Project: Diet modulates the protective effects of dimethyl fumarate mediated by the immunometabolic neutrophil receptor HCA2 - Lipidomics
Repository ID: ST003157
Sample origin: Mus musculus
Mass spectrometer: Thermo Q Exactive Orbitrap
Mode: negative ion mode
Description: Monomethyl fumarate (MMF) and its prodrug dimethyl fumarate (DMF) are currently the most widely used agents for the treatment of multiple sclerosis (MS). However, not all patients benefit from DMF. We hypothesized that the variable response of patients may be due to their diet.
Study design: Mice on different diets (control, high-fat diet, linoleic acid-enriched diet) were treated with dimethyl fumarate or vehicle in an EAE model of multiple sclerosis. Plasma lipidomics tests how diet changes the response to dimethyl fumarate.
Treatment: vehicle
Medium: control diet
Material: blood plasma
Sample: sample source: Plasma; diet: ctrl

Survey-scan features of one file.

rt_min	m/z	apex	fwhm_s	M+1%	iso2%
15.04	1713.327	5.2e5	11	-	-
15.04	592.568	3.9e5	11	34	-
15.04	902.611	3.5e5	17	61	-
15.04	769.624	3.1e5	11	-	-
15.04	774.603	3.1e5	14	35	-
15.04	1849.299	3.0e5	14	-	-
15.04	1279.826	2.7e5	11	79	-
15.04	1782.316	2.4e5	17	-	-
15.04	352.854	1.1e5	20	-	-
15.04	1851.275	1.1e5	17	-	-
15.04	662.610	1.0e5	14	-	-
15.04	934.656	9.1e4	11	-	-
15.09	1618.321	4.3e5	14	103	61
15.09	1239.585	3.7e5	21	57	24
15.09	1686.308	3.5e5	14	98	57
15.09	977.590	3.2e5	14	57	-
15.09	821.633	3.1e5	14	60	35
15.09	1754.295	3.0e5	14	96	-
15.09	863.686	2.9e5	14	57	-
15.09	1822.284	2.7e5	14	92	-
15.09	822.565	2.7e5	11	-	-
15.09	913.669	2.5e5	14	53	-
15.09	1635.235	2.0e5	12	117	56
15.09	957.605	2.0e5	35	54	-
15.09	1890.270	1.8e5	12	97	69
15.09	864.614	1.7e5	20	-	-
15.09	1113.565	1.6e5	14	-	-
15.09	498.784	1.5e5	20	-	-
15.09	512.800	1.5e5	20	-	-
15.09	658.394	1.4e5	14	-	-
15.09	1117.630	1.3e5	17	55	-
15.09	875.688	1.3e5	14	-	-
15.09	999.573	1.3e5	14	-	-
15.09	1181.554	1.2e5	14	-	-
15.09	931.587	1.2e5	16	-	-
15.09	1185.616	1.2e5	21	-	-
15.09	438.098	1.2e5	38	-	-
15.09	734.499	1.2e5	72	-	-
15.09	1958.259	1.1e5	12	-	-
15.09	1161.568	9.1e4	24	-	-
15.09	1046.581	9.0e4	16	-	-
15.09	1029.606	8.9e4	14	-	-
15.09	1097.594	7.2e4	16	-	-
15.09	469.781	5.7e4	16	-	-
15.13	1171.598	6.6e5	19	64	18
15.13	984.555	5.6e5	14	49	19
15.13	876.681	4.3e5	12	54	-
15.13	1052.542	3.5e5	14	50	-
15.13	1567.252	3.4e5	14	109	60
15.13	883.693	3.1e5	16	51	-
15.13	1307.572	2.8e5	22	61	17
15.13	889.621	2.4e5	21	50	-
15.13	1120.530	2.4e5	14	53	-
15.13	981.656	1.9e5	14	-	-
15.13	1703.224	1.7e5	12	105	-
15.13	1188.517	1.7e5	13	59	-
15.13	1049.640	1.7e5	17	43	-
15.13	1594.268	1.6e5	31	-	-
15.13	1026.595	1.4e5	30	47	-
15.13	1093.581	1.4e5	21	62	-
15.13	1661.253	1.1e5	12	-	-
15.13	2026.239	1.1e5	14	103	-
15.13	1256.504	9.4e4	13	-	-
15.13	801.621	6.7e4	19	-	-
15.13	1079.645	6.7e4	13	-	-
15.13	1324.490	4.9e4	13	-	-
15.18	807.612	6.6e5	29	-	-
15.18	707.596	4.8e5	11	40	-
15.18	912.633	2.6e5	21	41	22
15.18	1641.336	2.4e5	9	93	-
15.18	976.585	2.1e5	14	-	-
15.18	784.621	1.9e5	18	43	-
15.18	686.425	1.9e5	26	-	-
15.18	938.784	1.6e5	9	-	-
15.18	680.620	1.3e5	16	50	-
15.18	1709.320	1.2e5	11	109	-
15.18	1112.559	1.1e5	13	-	-
15.18	942.584	9.3e4	22	-	-
15.18	1321.589	8.7e4	18	-	-
15.18	1256.575	6.2e4	39	-	-
15.18	1180.548	4.7e4	13	-	-
15.18	951.681	4.2e4	15	-	-
15.23	990.649	6.3e5	12	53	-
15.23	680.576	4.7e5	11	41	43
15.23	1102.852	4.6e5	11	63	-
15.23	936.674	3.6e5	12	47	17
15.23	868.689	3.0e5	11	-	-
15.23	936.615	2.0e5	11	-	-
15.23	1375.560	1.8e5	24	67	-
15.23	896.678	1.6e5	21	58	-
15.23	1058.638	1.6e5	12	63	-
15.23	1777.309	1.3e5	11	99	-
15.23	875.600	1.2e5	26	-	-
15.23	1443.547	1.2e5	22	54	-
15.23	1846.298	1.2e5	11	-	-
15.23	1004.663	1.0e5	9	-	-
15.23	1253.599	1.0e5	21	50	-
15.23	1913.286	9.7e4	7	-	-
15.23	1048.606	9.5e4	17	-	-
15.23	931.703	9.2e4	9	-	-
15.23	855.595	8.6e4	27	-	-
15.23	1126.623	7.8e4	11	-	-
15.23	1389.575	7.4e4	17	-	-
15.23	974.571	7.1e4	11	-	-
15.23	1297.544	6.7e4	18	-	-
15.23	1010.570	5.5e4	11	-	-
15.23	636.594	5.5e4	17	-	-
15.23	1132.589	4.1e4	19	-	-
15.27	772.588	1.9e5	20	-	-
15.27	980.622	1.5e5	17	-	-
15.27	1193.827	1.1e5	8	61	-
15.27	1240.835	1.0e5	10	-	-
15.27	888.615	9.5e4	12	-	-
15.27	654.606	8.7e4	6	-	-
15.27	692.572	7.9e4	6	-	-
15.27	1116.596	6.4e4	14	-	-
15.27	746.572	6.3e4	10	-	-
15.31	743.609	4.3e4	8	-	-
15.34	776.562	2.1e5	12	53	-
15.34	994.730	1.6e5	10	77	-
15.34	824.664	5.9e4	11	-	-
15.37	841.572	4.0e4	9	-	-
15.40	892.569	5.2e5	13	53	14
15.40	960.557	4.4e5	13	48	16
15.40	872.688	3.6e5	9	58	13
15.40	664.591	3.6e5	11	45	12
15.40	964.634	3.3e5	11	55	15
15.40	1028.545	3.1e5	13	51	22
15.40	1096.532	2.4e5	13	47	-
15.40	618.585	2.4e5	11	45	-
15.40	804.595	2.2e5	13	55	-
15.40	1164.520	2.0e5	11	49	-
15.40	1076.838	1.7e5	11	71	-
15.40	842.675	1.5e5	14	64	-
15.40	794.609	1.5e5	13	53	-
15.40	1032.620	1.3e5	11	56	-
15.40	1232.505	1.2e5	11	48	-
15.40	910.599	1.1e5	11	-	-
15.40	944.559	1.0e5	9	-	-
15.40	1300.491	9.4e4	11	57	-
15.40	946.556	9.1e4	9	-	-
15.40	620.600	7.3e4	9	-	-
15.40	902.524	6.9e4	9	-	-
15.40	814.556	6.5e4	15	52	-
15.40	942.642	6.4e4	9	-	-
15.40	1100.608	6.1e4	11	-	-
15.40	950.569	6.1e4	12	-	-
15.40	970.513	6.1e4	9	-	-
15.40	1368.479	5.4e4	9	50	-
15.40	882.539	4.3e4	9	-	-
15.44	910.658	4.0e5	17	66	-
15.44	750.547	2.5e5	9	40	-
15.44	968.714	1.8e5	12	62	-
15.44	765.606	1.2e5	9	58	-
15.44	882.580	1.1e5	11	50	-
15.44	978.645	1.0e5	15	66	-
15.44	654.562	7.5e4	11	-	-
15.44	927.578	6.4e4	9	-	-
15.44	1350.579	4.5e4	17	-	-
15.44	366.870	4.1e4	15	-	-
15.49	814.680	5.0e5	13	57	13
15.49	866.630	4.0e5	13	60	-
15.49	890.631	1.2e5	22	52	-
15.49	934.618	7.9e4	13	52	-
15.49	852.651	7.1e4	11	-	-
15.49	1046.633	6.4e4	15	53	-
15.49	851.662	6.3e4	11	-	-
15.49	880.691	5.9e4	11	-	-
15.49	1002.607	5.3e4	11	-	-
15.53	1129.628	4.8e5	18	-	-
15.53	912.672	2.6e5	18	-	-
15.53	1469.566	1.3e5	20	48	-
15.53	1199.626	1.2e5	20	49	-
15.53	1003.608	8.8e4	15	-	-
15.53	814.599	8.5e4	18	60	-
15.53	1071.597	6.9e4	15	55	-
15.53	1207.572	6.3e4	13	52	-
15.53	1255.572	5.9e4	20	-	-
15.53	1323.560	5.1e4	28	-	-
15.53	1139.583	4.8e4	18	78	76
15.53	1010.640	4.8e4	28	51	-
15.53	874.667	4.4e4	13	52	-
15.53	1146.614	4.3e4	22	-	-
15.53	1275.559	4.1e4	12	-	-
15.57	927.677	5.0e5	16	57	22
15.57	995.664	3.0e5	18	48	-
15.57	799.667	2.5e5	16	52	14
15.57	1063.652	2.2e5	16	40	-
15.57	1131.639	1.7e5	18	43	-
15.57	1334.594	1.4e5	16	75	28
15.57	1161.739	1.1e5	18	73	27
15.57	1537.553	8.9e4	18	62	-
15.57	1347.607	7.4e4	28	58	-
15.57	1214.600	4.3e4	14	-	-
15.59	1401.578	1.6e5	18	55	47
15.59	1267.613	1.1e5	18	41	-
15.59	1605.540	6.4e4	18	77	-
15.59	1483.582	5.3e4	31	-	-
15.59	1282.586	5.1e4	11	-	-
15.59	1391.548	5.0e4	11	-	-
